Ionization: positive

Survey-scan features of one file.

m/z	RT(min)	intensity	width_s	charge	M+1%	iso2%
578.562	16.95	4.2e1	15	-	-	-
228.198	16.98	1.4e2	4	-	-	-
338.319	16.99	2.5e3	2	-	-	-
675.684	16.99	4.1e2	3	1	53	14
676.684	16.99	2.4e2	4	1	24	-
321.322	16.99	2.0e2	6	-	-	-
338.788	16.99	1.8e2	3	-	-	-
266.178	16.99	1.3e2	4	-	-	-
338.870	16.99	9.6e1	2	-	-	-
312.330	16.99	8.4e1	4	-	-	-
406.331	16.99	8.4e1	5	1	34	-
250.182	17.00	2.9e2	5	-	-	-
321.319	17.00	2.1e2	4	-	-	-
340.362	17.00	1.9e2	3	1	22	-
622.618	17.00	4.0e1	4	-	-	-
638.649	17.03	3.8e1	5	-	-	-
608.613	17.05	4.4e1	6	-	-	-
182.196	17.05	4.3e1	4	-	-	-
604.572	17.05	3.8e1	7	-	-	-
552.550	17.06	4.5e1	19	-	-	-
662.669	17.07	3.9e1	4	1	59	-
623.625	17.08	4.3e1	6	-	-	-
606.600	17.09	5.2e1	19	-	-	-
685.445	17.10	2.2e2	5	1	46	15
708.519	17.10	1.9e2	5	-	-	-
694.506	17.10	1.1e2	5	-	-	-
750.532	17.11	4.5e2	6	1	51	15
764.541	17.11	2.7e2	5	1	50	-
763.526	17.11	1.6e2	5	-	-	-
590.563	17.11	4.2e1	4	-	-	-
550.535	17.11	3.9e1	21	-	-	-
646.634	17.12	4.5e1	6	-	-	-
632.603	17.12	4.5e1	5	-	-	-
709.524	17.12	7.8e1	7	-	-	-
742.500	17.12	7.3e1	6	1	61	-
273.171	17.12	4.3e1	8	-	-	-
747.535	17.13	4.8e1	6	-	-	-
620.616	17.13	4.7e1	10	-	-	-
648.639	17.14	4.7e1	7	-	-	-
636.639	17.15	4.9e1	11	-	-	-
582.589	17.16	5.0e1	4	-	-	-
146.984	17.16	4.0e1	32	-	-	-
594.597	17.17	5.0e1	6	-	-	-
605.581	17.17	3.9e1	4	-	-	-
273.177	17.17	3.8e1	5	-	-	-
606.598	17.17	5.8e1	11	-	-	-
662.667	17.17	4.4e1	5	-	-	-
592.587	17.18	5.9e1	9	-	-	-
580.575	17.18	5.7e1	4	-	-	-
608.620	17.20	5.0e1	4	-	-	-
607.591	17.21	4.8e1	7	-	-	-
610.622	17.22	4.8e1	7	-	-	-
582.600	17.22	4.5e1	10	-	-	-
564.552	17.23	4.8e1	8	-	-	-
526.530	17.23	3.8e1	7	-	-	-
634.635	17.23	4.6e1	6	-	-	-
662.656	17.23	3.8e1	5	-	-	-
273.174	17.24	4.3e1	8	-	-	-
622.617	17.27	5.8e1	10	-	-	-
646.620	17.27	4.8e1	8	-	-	-
619.594	17.27	3.9e1	12	-	-	-
566.569	17.28	5.0e1	7	-	-	-
662.673	17.28	4.3e1	4	-	-	-
443.347	17.28	3.9e1	3	-	-	-
632.620	17.28	4.4e1	3	-	-	-
554.572	17.30	4.1e1	9	-	-	-
624.618	17.32	4.9e1	5	-	-	-
648.645	17.33	4.2e1	5	-	-	-
604.584	17.34	4.7e1	13	-	-	-
609.607	17.34	3.9e1	9	-	-	-
634.622	17.35	5.4e1	19	-	-	-
550.539	17.36	4.0e1	26	-	-	-
621.619	17.36	3.9e1	5	-	-	-
578.570	17.37	5.4e1	8	-	-	-
606.599	17.37	4.7e1	3	-	-	-
582.591	17.38	4.2e1	5	-	-	-
568.583	17.39	4.2e1	14	-	-	-
564.549	17.40	3.9e1	4	-	-	-
648.654	17.41	4.6e1	7	-	-	-
592.584	17.42	4.8e1	6	-	-	-
622.627	17.43	5.3e1	9	-	-	-
594.596	17.45	5.3e1	4	-	-	-
273.171	17.45	4.6e1	20	-	-	-
606.595	17.46	5.4e1	6	-	-	-
592.572	17.46	5.1e1	5	-	-	-
580.573	17.46	5.0e1	2	-	-	-
604.572	17.47	4.7e1	6	-	-	-
662.656	17.47	4.0e1	7	-	-	-
664.675	17.47	3.8e1	5	-	-	-
540.555	17.48	4.1e1	6	-	-	-
602.557	17.49	3.8e1	5	-	-	-
634.615	17.50	5.0e1	4	-	-	-
590.565	17.50	4.6e1	23	-	-	-
596.603	17.50	4.3e1	15	-	-	-
632.619	17.51	4.4e1	9	-	-	-
650.653	17.54	4.8e1	4	-	-	-
649.636	17.54	4.1e1	7	-	-	-
566.564	17.55	4.5e1	13	-	-	-
582.598	17.55	3.9e1	9	-	-	-
588.542	17.55	3.9e1	12	-	-	-
594.597	17.56	4.3e1	4	-	-	-
630.583	17.56	3.9e1	2	-	-	-
576.544	17.56	3.9e1	6	-	-	-
634.631	17.56	5.7e1	5	-	-	-
609.600	17.56	4.1e1	5	-	-	-
201.235	17.58	5.4e1	4	-	-	-
171.188	17.59	1.9e2	3	-	-	-
100.114	17.59	9.4e1	3	-	-	-
102.130	17.59	9.1e1	6	-	-	-
650.647	17.59	4.6e1	5	-	-	-
604.584	17.59	3.9e1	5	-	-	-
103.958	17.60	1.2e2	10	-	-	-
618.604	17.60	4.8e1	10	-	-	-
226.955	17.61	1.1e2	3	-	-	-
593.566	17.61	4.2e1	4	-	-	-
265.971	17.62	6.0e1	2	-	-	-
592.583	17.62	4.3e1	4	-	-	-
158.969	17.64	7.5e1	13	-	-	-
498.910	17.64	4.5e1	3	-	-	-
226.957	17.66	1.4e2	4	-	-	-
674.636	17.66	4.3e1	9	-	-	-
621.608	17.66	3.7e1	5	-	-	-
430.916	17.67	9.3e1	7	-	-	-
362.932	17.67	5.4e1	7	-	-	-
578.564	17.67	4.8e1	4	-	-	-
623.611	17.67	4.5e1	6	-	-	-
636.641	17.68	4.9e1	6	-	-	-
664.660	17.68	3.8e1	4	-	-	-
634.625	17.69	5.5e1	8	-	-	-
648.641	17.69	5.0e1	13	1	63	-
592.577	17.69	5.0e1	4	-	-	-
596.625	17.69	3.8e1	6	-	-	-
566.560	17.71	5.2e1	8	-	-	-
676.656	17.73	4.9e1	10	-	-	-
590.575	17.73	4.1e1	5	-	-	-
608.611	17.74	6.1e1	8	-	-	-
648.649	17.74	4.8e1	3	-	-	-
576.549	17.74	4.6e1	4	-	-	-
624.628	17.75	4.8e1	12	-	-	-
664.650	17.75	4.5e1	5	-	-	-
582.607	17.75	4.5e1	4	-	-	-
592.592	17.75	4.1e1	4	-	-	-
564.551	17.76	5.0e1	8	-	-	-
646.633	17.76	4.4e1	5	-	-	-
692.687	17.76	3.7e1	6	-	-	-
265.969	17.77	4.5e1	4	-	-	-
635.630	17.77	3.8e1	6	-	-	-
620.609	17.78	5.7e1	4	-	-	-
595.599	17.78	4.1e1	5	-	-	-
552.550	17.78	4.0e1	13	-	-	-
579.570	17.79	4.7e1	3	-	-	-
144.983	17.80	4.4e2	14	-	-	-
146.983	17.80	2.3e2	15	-	-	-
103.959	17.80	1.6e2	8	-	-	-
486.828	17.81	2.0e2	3	-	-	-
445.810	17.81	7.6e1	4	-	-	-
149.955	17.82	3.5e2	3	-	-	-
151.955	17.82	2.1e2	2	-	-	-
297.892	17.82	2.1e2	4	-	-	-
303.887	17.82	2.0e2	4	-	-	-
223.992	17.82	1.1e2	5	-	-	-
308.897	17.82	1.1e2	3	-	-	-
102.510	17.82	9.2e1	2	-	-	-
300.897	17.82	8.0e1	4	-	-	-
117.965	17.82	4.9e1	3	-	-	-
313.912	17.82	4.7e1	3	-	-	-
495.824	17.82	4.7e1	3	-	-	-
270.892	17.83	9.4e1	5	-	-	-
140.959	17.83	5.0e1	7	-	-	-
370.840	17.83	4.1e1	6	-	-	-
128.955	17.84	1.6e2	22	-	-	-
282.916	17.84	1.1e2	6	-	-	-
272.888	17.84	4.5e1	7	-	-	-
111.983	17.86	7.0e1	3	-	-	-
165.987	17.86	6.8e1	5	-	-	-
274.865	17.86	6.5e1	5	-	-	-
112.965	17.86	4.0e1	3	-	-	-
213.896	17.87	6.6e1	4	-	-	-
241.887	17.88	4.5e2	5	1	23	-
172.958	17.89	7.6e1	5	-	-	-
239.895	17.89	6.7e1	4	-	-	-
254.917	17.89	6.4e1	7	-	-	-
313.825	17.89	5.4e1	4	-	-	-
174.959	17.89	4.7e1	4	-	-	-
353.850	17.89	4.1e1	6	-	-	-
258.893	17.89	1.2e2	2	-	-	-
131.935	17.89	8.7e1	3	-	-	-
275.889	17.91	5.9e1	7	-	-	-
303.891	17.93	8.9e1	10	-	-	-
171.996	17.93	6.5e1	14	-	-	-
112.962	17.93	4.8e1	6	-	-	-
156.971	17.93	4.3e1	13	-	-	-
145.933	17.93	4.2e1	9	-	-	-
110.020	17.94	2.2e2	17	-	-	-
182.985	17.94	2.0e2	5	-	-	-
159.971	17.94	8.1e1	20	-	-	-
169.983	17.94	5.9e1	10	-	-	-
158.963	17.95	4.5e2	18	-	-	-
130.969	17.95	2.4e2	22	-	-	-
453.787	17.96	6.9e1	7	-	-	-
304.895	17.96	4.5e1	4	-	-	-
111.982	17.97	9.6e1	6	-	-	-
114.970	17.97	6.4e1	24	-	-	-
149.960	17.97	4.5e1	3	-	-	-
154.993	17.99	1.7e2	17	-	-	-
408.794	17.99	9.2e1	10	1	14	-
111.978	18.00	1.0e2	4	-	-	-
147.972	18.00	7.9e1	11	-	-	-
112.960	18.00	4.7e1	5	-	-	-
258.890	18.01	1.8e2	19	-	-	-
143.966	18.02	3.9e1	3	-	-	-
275.897	18.05	4.4e1	6	-	-	-
113.963	18.06	5.7e2	26	-	-	-
287.894	18.06	1.2e2	11	-	-	-
142.967	18.06	8.1e1	17	-	-	-
453.792	18.06	5.7e1	4	-	-	-
141.958	18.08	6.2e2	45	-	-	-
143.964	18.12	4.1e1	6	-	-	-
363.794	18.13	6.1e1	6	1	17	-
246.868	18.14	1.8e2	19	-	-	-
186.965	18.16	7.0e1	6	-	-	-
111.975	18.16	6.6e1	9	-	-	-
115.968	18.16	3.7e1	7	-	-	-
145.936	18.22	4.2e1	15	-	-	-
182.984	18.23	7.4e1	6	-	-	-
143.964	18.23	4.2e1	16	-	-	-
159.969	18.26	4.1e1	7	-	-	-
246.868	18.30	8.0e1	10	-	-	-
142.967	18.34	6.9e1	7	-	-	-
145.937	18.43	3.9e1	3	-	-	-
139.965	18.44	3.9e1	16	-	-	-
142.964	18.45	3.8e1	5	-	-	-
145.935	18.57	3.9e1	4	-	-	-
186.959	18.57	3.8e1	3	1	16	-
258.885	18.65	4.0e1	3	-	-	-
145.935	18.83	4.1e1	6	-	-	-
118.945	18.89	4.5e1	17	-	-	-
118.945	18.98	4.2e1	13	-	-	-
128.953	19.09	3.8e1	12	-	-	-
145.934	19.35	4.0e1	12	-	-	-
